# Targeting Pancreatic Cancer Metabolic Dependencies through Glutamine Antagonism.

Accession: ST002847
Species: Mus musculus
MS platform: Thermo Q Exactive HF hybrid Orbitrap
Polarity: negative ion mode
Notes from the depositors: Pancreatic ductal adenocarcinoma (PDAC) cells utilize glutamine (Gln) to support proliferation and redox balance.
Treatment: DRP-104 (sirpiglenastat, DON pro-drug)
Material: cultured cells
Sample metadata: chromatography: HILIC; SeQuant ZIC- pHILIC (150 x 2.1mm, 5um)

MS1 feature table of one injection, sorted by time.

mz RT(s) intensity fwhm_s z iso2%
116.9050 1145 3.6e4 8 - -
121.8939 1146 3.1e4 11 - -
272.8824 1147 7.1e4 105 - -
93.0176 1147 3.4e4 9 - -
94.9963 1149 1.2e5 23 - -
172.9979 1149 6.4e4 38 - -
154.9811 1149 2.9e4 23 - -
172.9149 1150 5.8e4 8 - -
127.9822 1150 4.6e4 8 - -
166.0137 1150 2.7e4 8 - -
94.9958 1151 9.3e4 8 - -
91.0048 1151 4.1e4 10 - -
154.9106 1151 2.7e4 10 - -
76.9564 1151 2.7e4 10 - -
313.1848 1153 3.3e4 21 - -
121.8921 1154 3.3e4 5 - -
319.0625 1155 6.7e4 20 - -
193.1041 1155 3.6e4 23 - -
168.0496 1155 2.8e4 22 - -
76.9814 1155 2.8e4 12 - -
146.1002 1155 2.7e4 20 - -
116.9507 1155 2.7e4 12 - -
135.9699 1157 6.4e4 161 - -
172.9988 1157 6.1e4 12 - -
321.1992 1157 5.0e4 21 - -
91.0370 1157 4.1e4 13 - -
135.0285 1157 3.5e4 58 - -
117.9274 1158 6.4e4 31 - -
155.9458 1158 5.2e4 41 - -
327.0768 1159 5.5e4 24 - -
158.9433 1159 5.2e4 15 - -
185.0897 1159 3.3e4 25 - -
114.9350 1161 1.9e5 6 - -
157.1224 1161 3.0e4 43 - -
117.9276 1163 4.6e4 9 - -
94.9957 1165 8.8e4 13 - -
121.8939 1165 2.9e4 15 - -
114.9350 1166 1.8e5 5 - -
91.0053 1166 4.6e4 19 - -
93.0176 1166 3.8e4 15 - -
139.0058 1167 9.7e4 11 - -
158.9431 1171 4.8e4 15 - -
93.0176 1171 3.3e4 7 - -
121.8908 1173 3.0e4 9 - -
172.9978 1174 5.9e4 16 - -
91.0365 1174 4.6e4 21 - -
114.9350 1177 2.0e5 16 - -
80.9640 1177 8.5e4 389 - -
139.0058 1179 9.3e4 9 - -
94.9914 1179 7.9e4 29 - -
93.0176 1181 3.6e4 12 - -
196.9280 1183 3.8e4 185 - -
127.9835 1185 4.5e4 13 - -
91.0056 1185 4.0e4 15 - -
91.0370 1185 3.6e4 9 - -
128.0359 1185 3.4e4 9 - -
121.8910 1185 3.0e4 9 - -
158.9433 1186 6.0e4 16 - -
167.0566 1189 3.1e4 37 - -
94.9962 1191 1.2e5 9 - -
172.9984 1191 6.3e4 25 - -
166.0918 1191 3.0e4 21 - -
170.0200 1193 4.1e4 43 - -
121.8919 1194 2.9e4 8 - -
94.9961 1197 1.1e5 11 - -
139.0059 1197 1.1e5 20 - -
155.9462 1197 5.4e4 36 - -
121.8945 1197 2.7e4 5 - -
156.9427 1198 4.4e4 125 - -
94.9626 1199 1.2e5 9 - -
172.9157 1199 6.6e4 15 - -
127.9826 1199 5.4e4 15 - -
76.9566 1199 3.1e4 15 - -
154.9113 1199 3.1e4 15 - -
121.8900 1199 3.1e4 5 - -
166.0144 1199 3.0e4 16 - -
94.9629 1205 1.2e5 12 - -
77.9685 1205 4.0e4 69 - -
121.8925 1206 3.5e4 12 - -
114.9350 1209 2.0e5 31 - -
170.0199 1209 4.7e4 62 - -
156.9426 1209 4.5e4 8 - -
121.8912 1209 3.3e4 11 - -
155.9459 1210 6.2e4 42 - -
154.9815 1210 3.1e4 16 - -
76.9811 1210 3.1e4 29 - -
94.9963 1211 1.2e5 17 - -
172.9984 1211 6.7e4 12 - -
91.0367 1211 4.5e4 13 - -
195.0855 1213 5.8e4 27 - -
128.0351 1213 4.9e4 63 - -
183.1561 1213 3.3e4 22 - -
183.0659 1213 3.0e4 6 - -
121.8935 1213 3.0e4 6 - -
178.0588 1213 2.7e4 22 - -
169.0974 1214 6.0e4 98 1 -
183.1571 1214 3.8e4 22 - -
235.0779 1214 3.0e4 25 - -
131.0814 1215 1.4e5 21 - -
245.0864 1215 7.7e4 24 - -
172.9991 1216 6.2e4 19 - -
303.0706 1216 3.3e4 23 - -
93.0177 1218 3.5e4 5 - -
94.9628 1219 1.2e5 11 - -
187.0701 1219 5.4e4 26 - -
311.0581 1219 4.1e4 30 - -
156.9428 1220 4.3e4 30 - -
182.1087 1220 4.2e4 27 - -
134.8643 1220 2.8e4 46 - -
169.0973 1222 6.4e4 18 - -
183.0675 1222 4.0e4 21 - -
329.0292 1222 2.8e4 13 - -
93.0176 1223 3.7e4 5 - -
121.8948 1223 3.3e4 17 - -
182.1082 1223 3.1e4 19 - -
114.9351 1225 1.8e5 13 - -
94.9963 1225 1.2e5 25 - -
238.8908 1225 9.4e4 17 - -
158.9431 1227 4.4e4 48 - -
94.9957 1228 8.0e4 12 - -
128.0359 1229 3.0e4 8 - -
172.9159 1230 6.3e4 38 - -
127.9831 1230 4.9e4 21 - -
91.0052 1230 4.7e4 34 - -
154.9115 1230 3.0e4 34 - -
166.0151 1230 2.8e4 19 - -
121.8920 1232 2.7e4 5 - -
133.0132 1235 2.7e4 47 - -
77.9685 1237 3.7e4 21 - -
121.8929 1238 2.8e4 5 - -
172.9977 1240 5.6e4 13 - -
91.0364 1240 4.6e4 13 - -
166.0917 1240 2.8e4 13 - -
111.0075 1242 3.6e4 51 - -
94.9626 1244 1.1e5 12 - -
127.9824 1244 4.8e4 21 - -
156.9428 1244 4.5e4 16 - -
76.9567 1244 2.9e4 38 - -
166.0141 1244 2.8e4 20 - -
94.9914 1246 1.1e5 54 - -
154.9818 1246 2.7e4 12 - -
94.9961 1248 1.1e5 5 - -
172.9989 1248 5.8e4 12 - -
155.9461 1249 5.9e4 42 - -
93.0176 1249 3.0e4 11 - -
168.0495 1249 2.7e4 59 - -
128.0357 1250 3.8e4 12 - -
76.9813 1250 2.8e4 9 - -
166.0929 1250 2.8e4 12 - -
91.0370 1252 4.4e4 15 - -
114.9351 1253 2.0e5 28 - -
139.0058 1253 1.0e5 22 - -
127.9831 1253 5.0e4 11 - -
76.9568 1253 3.0e4 11 - -
94.9626 1254 1.2e5 8 - -
172.9974 1256 5.4e4 5 - -
91.0363 1256 4.2e4 5 - -
121.8969 1256 2.9e4 7 - -
121.8954 1259 3.0e4 19 - -
167.0567 1259 2.8e4 69 - -
94.9963 1260 1.2e5 18 - -
121.8967 1263 2.9e4 7 - -
172.9164 1264 6.2e4 19 - -
91.0055 1264 4.8e4 8 - -
166.0154 1264 3.1e4 11 - -
154.9122 1264 2.9e4 12 - -
93.0177 1265 3.7e4 10 - -
91.0367 1267 5.0e4 20 - -
77.9685 1268 3.7e4 23 - -
94.9914 1269 1.2e5 9 - -
94.9624 1269 1.1e5 7 - -
121.8937 1271 3.0e4 8 - -
94.9961 1272 1.3e5 11 - -
172.9984 1272 6.6e4 20 - -
166.0923 1272 3.1e4 20 - -
167.0571 1275 3.3e4 35 - -
158.9432 1276 5.0e4 54 - -
121.8965 1276 2.9e4 7 - -
94.9627 1277 1.2e5 5 - -
170.0201 1279 3.7e4 37 - -
94.9963 1280 1.2e5 10 - -
121.8951 1280 3.0e4 7 - -
94.9631 1282 1.0e5 10 - -
170.0198 1283 5.3e4 30 - -
134.8643 1283 3.2e4 18 - -
166.0929 1283 2.9e4 14 - -
93.0177 1284 4.3e4 35 - -
121.8974 1284 3.0e4 5 - -
114.9350 1286 1.8e5 18 - -
94.9958 1289 1.0e5 5 - -
194.9394 1289 5.6e4 12 - -
155.9460 1290 6.2e4 39 - -
154.9821 1291 3.0e4 20 - -
172.9159 1293 7.3e4 31 - -
100.9843 1293 6.0e4 151 - -
132.8666 1293 5.0e4 134 - -
121.8963 1293 3.0e4 11 - -
125.8987 1295 1.9e5 217 - -
94.9961 1295 1.3e5 17 - -
135.9699 1295 4.7e4 110 - -
